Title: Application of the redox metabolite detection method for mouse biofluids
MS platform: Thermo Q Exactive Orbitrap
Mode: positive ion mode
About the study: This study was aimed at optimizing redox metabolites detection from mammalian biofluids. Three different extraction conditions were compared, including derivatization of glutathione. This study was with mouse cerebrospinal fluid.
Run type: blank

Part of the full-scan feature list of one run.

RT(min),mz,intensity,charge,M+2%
17.99,165.087,1.5e4,-,-
18.02,184.073,3.6e4,-,-
18.02,137.071,2.1e4,-,-
18.02,128.082,2.0e4,-,-
18.02,168.113,2.0e4,-,-
18.02,140.959,1.9e4,-,-
18.04,189.149,2.5e4,-,-
18.04,193.122,2.3e4,-,-
18.04,189.122,2.0e4,-,-
18.04,244.933,1.8e4,-,-
18.07,137.096,2.5e4,-,-
18.09,155.154,2.8e4,-,-
18.09,230.140,2.4e4,-,-
18.09,167.118,1.8e4,-,-
18.09,91.054,1.3e4,-,-
18.12,275.978,2.6e4,-,-
18.12,760.218,2.3e4,-,-
18.12,187.097,2.1e4,-,-
18.12,173.165,2.1e4,-,-
18.12,175.112,2.0e4,-,-
18.14,124.076,2.8e4,-,-
18.14,335.907,2.6e4,-,-
18.14,535.265,2.5e4,-,-
18.14,158.165,2.4e4,-,-
18.14,156.113,2.4e4,-,-
18.14,202.144,2.1e4,-,-
18.14,305.251,2.1e4,-,-
18.14,337.940,2.1e4,-,-
18.14,285.200,2.0e4,-,-
18.14,174.113,1.9e4,-,-
18.14,236.897,1.9e4,-,-
18.14,208.181,1.6e4,-,-
18.14,168.158,1.6e4,-,-
18.17,217.180,1.9e4,-,-
18.17,180.150,1.4e4,-,-
18.19,113.071,1.9e4,-,-
18.19,169.170,1.8e4,-,-
18.19,180.964,1.6e4,-,-
18.22,262.165,2.5e4,-,-
18.22,106.086,2.3e4,-,-
18.22,165.091,2.1e4,-,-
18.22,153.114,1.8e4,-,-
18.22,138.066,1.5e4,-,-
18.24,163.098,2.5e4,-,-
18.24,400.856,2.5e4,-,-
18.24,476.198,2.4e4,-,-
18.24,488.358,1.8e4,-,-
18.27,392.287,2.5e4,-,-
18.27,223.169,2.2e4,-,-
18.27,300.897,1.5e4,-,-
18.29,196.017,1.9e4,-,-
18.32,124.041,2.5e4,-,-
18.32,306.263,2.4e4,-,-
18.32,445.119,2.3e4,-,-
18.32,142.098,2.1e4,-,-
18.32,152.082,2.0e4,-,-
18.32,131.118,1.7e4,-,-
18.34,74.094,4.5e4,-,-
18.34,136.076,2.8e4,-,-
18.34,196.118,2.1e4,-,-
18.34,360.864,1.8e4,-,-
18.34,312.899,1.4e4,-,-
18.37,98.984,5.1e4,-,-
18.37,100.039,2.4e4,-,-
18.37,183.138,2.3e4,-,-
18.37,87.044,2.1e4,-,-
18.39,832.238,2.1e4,-,-
18.39,288.195,1.8e4,-,-
18.39,220.133,1.7e4,-,-
18.39,624.234,1.6e4,-,-
18.42,193.159,2.0e4,-,-
18.42,226.936,2.0e4,-,-
18.42,200.173,1.9e4,-,-
18.42,344.034,1.8e4,-,-
18.42,664.461,1.6e4,-,-
18.44,180.102,2.1e4,-,-
18.44,223.980,2.1e4,-,-
18.44,106.086,2.0e4,-,-
18.44,373.945,2.0e4,-,-
18.44,170.154,1.7e4,-,-
18.47,129.091,2.2e4,-,-
18.49,412.850,2.0e4,-,-
18.49,229.144,1.4e4,-,-
18.49,198.128,1.4e4,-,-
18.52,179.035,2.4e4,-,-
18.52,211.096,1.9e4,-,-
18.52,488.358,1.9e4,-,-
18.52,280.175,1.7e4,-,-
18.52,488.300,1.7e4,-,-
18.55,125.038,2.2e4,-,-
18.57,337.940,2.1e4,-,-
18.57,201.160,2.0e4,-,-
18.57,118.123,1.8e4,-,-
18.57,532.384,1.7e4,-,-
18.60,104.107,4.9e4,-,-
18.60,277.957,2.8e4,-,-
18.60,168.113,2.5e4,-,-
18.60,201.233,2.5e4,-,-
18.60,170.129,2.3e4,-,-
18.60,152.082,2.3e4,-,-
18.60,194.154,2.3e4,-,-
18.60,183.169,2.2e4,-,-
18.60,205.144,2.2e4,-,-
18.60,212.164,2.1e4,-,-
18.60,207.123,2.1e4,-,-
18.60,126.128,2.0e4,-,-
18.60,197.009,1.9e4,-,-
18.60,438.379,1.9e4,-,-
18.60,98.096,1.9e4,-,-
18.60,232.155,1.9e4,-,-
18.60,193.134,1.6e4,-,-
18.60,85.076,1.5e4,-,-
18.62,124.076,3.3e4,-,-
18.62,121.101,2.5e4,-,-
18.62,230.139,1.9e4,-,-
18.62,254.175,1.9e4,-,-
18.62,136.087,1.8e4,-,-
18.62,137.096,1.8e4,-,-
18.62,407.269,1.8e4,-,-
18.62,121.086,1.8e4,-,-
18.62,200.128,1.8e4,-,-
18.62,154.123,1.7e4,-,-
18.65,215.973,2.3e4,-,-
18.65,268.190,2.0e4,-,-
18.65,145.134,1.7e4,-,-
18.67,335.944,2.3e4,-,-
18.67,210.170,2.3e4,-,-
18.67,187.097,2.3e4,-,-
18.67,130.933,2.2e4,-,-
18.67,208.181,2.2e4,-,-
18.67,137.071,2.2e4,-,-
18.67,197.117,2.0e4,-,-
18.67,96.044,2.0e4,-,-
18.67,299.956,1.8e4,-,-
18.67,261.121,1.7e4,-,-
18.67,255.231,1.6e4,-,-
18.70,150.091,2.1e4,-,-
18.70,275.978,1.8e4,-,-
18.70,613.181,1.4e4,-,-
18.72,297.925,1.9e4,-,-
18.72,208.133,1.7e4,-,-
18.72,155.070,1.7e4,-,-
18.72,227.164,1.6e4,-,-
18.75,125.038,2.7e4,-,-
18.75,220.133,1.9e4,-,-
18.75,137.107,1.8e4,-,-
18.75,160.181,1.7e4,-,-
18.75,138.066,1.6e4,-,-
18.77,223.980,2.5e4,-,-
18.77,145.019,2.2e4,-,-
18.77,126.055,2.1e4,-,-
18.80,140.959,2.0e4,-,-
18.80,236.897,1.8e4,-,-
18.80,130.123,1.8e4,-,-
18.80,178.986,1.8e4,-,-
18.80,338.894,1.6e4,-,-
18.82,213.148,2.1e4,-,-
18.85,250.994,4.4e4,-,-
18.85,129.091,2.4e4,-,-
18.85,164.118,1.8e4,-,-
18.85,620.435,1.7e4,-,-
18.85,306.263,1.7e4,-,-
18.87,227.200,2.3e4,-,-
18.87,189.149,2.1e4,-,-
18.87,371.315,1.7e4,-,-
18.87,201.123,1.5e4,-,-
18.90,375.925,2.3e4,-,-
18.90,453.902,2.1e4,-,-
18.90,116.071,2.1e4,-,-
18.90,203.143,2.0e4,-,-
18.90,154.050,1.7e4,-,-
18.90,159.113,1.6e4,-,-
18.92,182.009,2.3e4,-,-
18.92,179.035,2.2e4,-,-
18.92,189.122,2.2e4,-,-
18.92,400.350,2.2e4,-,-
18.92,516.425,1.9e4,-,-
18.92,154.123,1.9e4,-,-
18.92,166.086,1.7e4,-,-
18.95,532.384,2.3e4,-,-
18.95,488.394,2.1e4,-,-
18.95,184.073,2.0e4,-,-
18.97,180.003,3.2e4,-,-
18.97,305.251,2.1e4,-,-
18.97,335.944,2.0e4,-,-
18.97,238.180,1.8e4,-,-
18.97,279.180,1.3e4,-,-
19.00,342.169,2.4e4,-,-
19.00,158.137,2.3e4,-,-
19.00,168.158,2.2e4,-,-
19.00,151.087,1.9e4,-,-
19.02,346.031,2.2e4,-,-
19.02,180.102,1.9e4,-,-
19.02,196.017,1.3e4,-,-
19.05,230.139,1.9e4,-,-
19.05,148.087,1.8e4,-,-
19.05,249.206,1.7e4,-,-
19.05,165.091,1.7e4,-,-
19.07,223.169,2.4e4,-,-
19.07,539.162,2.0e4,-,-
19.07,261.121,1.7e4,-,-
19.07,121.101,1.7e4,-,-
19.07,229.143,1.7e4,-,-
19.07,118.050,1.6e4,-,-
19.07,193.133,1.6e4,-,-
19.10,413.884,2.2e4,-,-
19.10,125.038,2.1e4,-,-
19.10,173.165,1.8e4,-,-
19.12,96.081,2.3e4,-,-
19.12,199.133,2.3e4,-,-
19.15,162.103,1.3e4,-,-
19.17,134.118,2.4e4,-,-
19.17,400.856,2.0e4,-,-
19.17,193.122,1.9e4,-,-
19.17,217.180,1.8e4,-,-
19.17,338.894,1.8e4,-,-
19.17,100.039,1.7e4,-,-
19.17,274.959,1.5e4,-,-
19.17,163.098,1.5e4,-,-
19.17,209.165,1.2e4,-,-
19.20,344.034,2.2e4,-,-
19.20,352.937,1.9e4,-,-
19.20,297.925,1.8e4,-,-
19.20,232.154,1.6e4,-,-
19.22,144.066,2.2e4,-,-
19.22,165.113,2.0e4,-,-
19.22,288.195,1.6e4,-,-
19.22,195.088,1.6e4,-,-
19.25,125.060,2.1e4,-,-
19.25,453.902,2.0e4,-,-
19.27,197.117,2.4e4,-,-
19.27,306.263,2.0e4,-,-
19.27,156.113,1.9e4,-,-
19.27,153.113,1.8e4,-,-
19.27,300.201,1.8e4,-,-
19.27,186.112,1.7e4,-,-
19.27,175.112,1.5e4,-,-
19.30,150.091,2.5e4,-,-
19.30,120.089,2.2e4,-,-
19.30,208.133,1.9e4,-,-
19.30,212.164,1.9e4,-,-
19.30,156.991,1.8e4,-,-
19.30,148.087,1.7e4,-,-
19.32,74.094,4.2e4,-,-
19.32,130.123,1.9e4,-,-
19.35,193.002,3.9e4,-,-
19.35,116.071,2.1e4,-,-
19.35,359.922,1.9e4,-,-
19.35,535.264,1.9e4,-,-
19.35,87.044,1.9e4,-,-
19.35,180.149,1.8e4,-,-
19.37,214.984,2.4e4,-,-
19.37,98.096,1.9e4,-,-
19.37,376.900,1.9e4,-,-
19.37,293.174,1.9e4,-,-
19.37,210.170,1.9e4,-,-
19.37,832.238,1.8e4,-,-
19.37,305.251,1.7e4,-,-
19.37,298.922,1.6e4,-,-
19.40,219.971,1.8e4,-,-
19.43,476.394,2.4e4,-,-
19.43,184.133,2.4e4,-,-
19.43,214.180,2.3e4,-,-
19.43,620.435,2.1e4,-,-
19.43,254.175,2.1e4,-,-
19.43,337.940,2.1e4,-,-
19.43,300.897,2.0e4,-,-
19.43,145.122,1.9e4,-,-
19.43,138.066,1.8e4,-,-
19.43,201.160,1.8e4,-,-
19.43,145.134,1.8e4,-,-
19.43,329.015,1.3e4,-,-
19.45,118.123,2.4e4,-,-
19.45,208.181,2.3e4,-,-
19.45,238.180,2.2e4,-,-
19.45,137.107,1.9e4,-,-
19.45,113.071,1.9e4,-,-
19.45,308.885,1.5e4,-,-
19.45,204.124,1.4e4,-,-
19.48,207.018,2.6e4,-,-
19.48,121.040,2.0e4,-,-
19.48,166.086,1.9e4,-,-
19.48,260.997,1.7e4,-,-
19.48,118.050,1.6e4,-,-
19.48,185.184,1.6e4,-,-
19.50,269.004,2.6e4,-,-
19.50,126.128,1.8e4,-,-
19.53,155.154,2.6e4,-,-
19.53,151.075,2.0e4,-,-
19.53,152.107,1.9e4,-,-
19.53,106.086,1.9e4,-,-
19.53,173.165,1.7e4,-,-
19.55,165.087,2.5e4,-,-
19.55,352.971,2.0e4,-,-
19.55,139.098,1.7e4,-,-
19.55,278.927,1.6e4,-,-
19.55,164.118,1.6e4,-,-
19.55,151.087,1.6e4,-,-
19.58,189.122,2.3e4,-,-
19.58,476.198,2.2e4,-,-
19.58,194.997,2.0e4,-,-
19.58,205.144,2.0e4,-,-
19.58,154.123,1.9e4,-,-
19.58,142.098,1.9e4,-,-
19.58,285.200,1.7e4,-,-
19.58,74.080,1.6e4,-,-
19.58,143.082,1.5e4,-,-
19.58,84.044,1.4e4,-,-
19.60,375.902,2.6e4,-,-
19.60,236.897,2.3e4,-,-
19.60,197.009,1.8e4,-,-
19.60,170.154,1.7e4,-,-
19.60,223.169,1.7e4,-,-
19.60,311.164,1.6e4,-,-
19.63,186.196,2.1e4,-,-
19.63,220.919,2.0e4,-,-
19.63,262.165,2.0e4,-,-
19.63,400.350,2.0e4,-,-
19.63,169.170,1.9e4,-,-
19.65,412.850,1.7e4,-,-
19.65,203.143,1.5e4,-,-
19.65,112.076,1.5e4,-,-
19.68,115.964,2.1e4,-,-
19.68,453.902,1.7e4,-,-
19.68,178.956,1.4e4,-,-
19.70,100.024,2.8e4,-,-
19.70,103.131,2.7e4,-,-
19.70,128.082,2.5e4,-,-
19.70,89.071,2.1e4,-,-
19.70,178.986,2.0e4,-,-
19.70,96.044,1.8e4,-,-
19.70,277.957,1.8e4,-,-
19.70,322.295,1.6e4,-,-
19.70,297.082,1.4e4,-,-
19.73,312.228,2.7e4,-,-
19.73,121.101,2.3e4,-,-
19.73,174.112,2.2e4,-,-
19.73,160.181,1.7e4,-,-
19.73,620.435,1.7e4,-,-
19.73,275.164,1.7e4,-,-
19.75,195.138,2.3e4,-,-
19.75,166.046,1.7e4,-,-
19.78,251.978,4.1e4,-,-
19.78,194.154,2.2e4,-,-
19.78,760.218,2.2e4,-,-
19.78,211.096,1.7e4,-,-
19.78,186.160,1.3e4,-,-
19.80,125.038,2.4e4,-,-
19.80,199.133,2.4e4,-,-
19.80,180.150,2.2e4,-,-
19.80,116.016,1.8e4,-,-
19.83,166.134,2.3e4,-,-
19.83,261.121,2.3e4,-,-
19.83,165.113,2.2e4,-,-
19.83,107.085,1.6e4,-,-
19.83,255.232,1.6e4,-,-
19.83,141.066,1.6e4,-,-
19.85,207.017,2.3e4,-,-
19.85,224.185,2.3e4,-,-
19.85,208.133,1.9e4,-,-
19.85,180.102,1.8e4,-,-
19.85,180.113,1.6e4,-,-
19.85,557.246,1.6e4,-,-
19.85,249.206,1.5e4,-,-
19.88,145.122,1.9e4,-,-
19.88,175.112,1.7e4,-,-
19.90,152.107,2.1e4,-,-
19.90,189.122,1.8e4,-,-
19.90,134.118,1.8e4,-,-
19.90,182.009,1.5e4,-,-
19.93,157.097,2.2e4,-,-
19.93,227.164,1.9e4,-,-
19.93,151.087,1.9e4,-,-
19.93,259.190,1.8e4,-,-
19.93,130.123,1.8e4,-,-
19.93,100.039,1.7e4,-,-
19.93,288.195,1.7e4,-,-
19.95,125.038,2.0e4,-,-
19.95,231.007,1.9e4,-,-
19.95,306.263,1.8e4,-,-
19.95,217.180,1.4e4,-,-
19.95,305.251,1.4e4,-,-
19.95,335.907,1.3e4,-,-
19.98,98.984,5.6e4,-,-
19.98,167.143,1.6e4,-,-
20.00,279.180,1.6e4,-,-
20.00,80.050,1.6e4,-,-
20.00,137.060,1.6e4,-,-
20.03,138.066,1.8e4,-,-
20.03,202.069,1.7e4,-,-
20.05,285.200,2.1e4,-,-
20.05,416.871,1.7e4,-,-
20.05,832.238,1.6e4,-,-
20.05,184.920,1.3e4,-,-
20.08,144.066,1.9e4,-,-
20.08,200.173,1.7e4,-,-
20.08,124.041,1.7e4,-,-
20.08,155.081,1.7e4,-,-
20.08,166.064,1.2e4,-,-
20.10,539.163,2.0e4,-,-
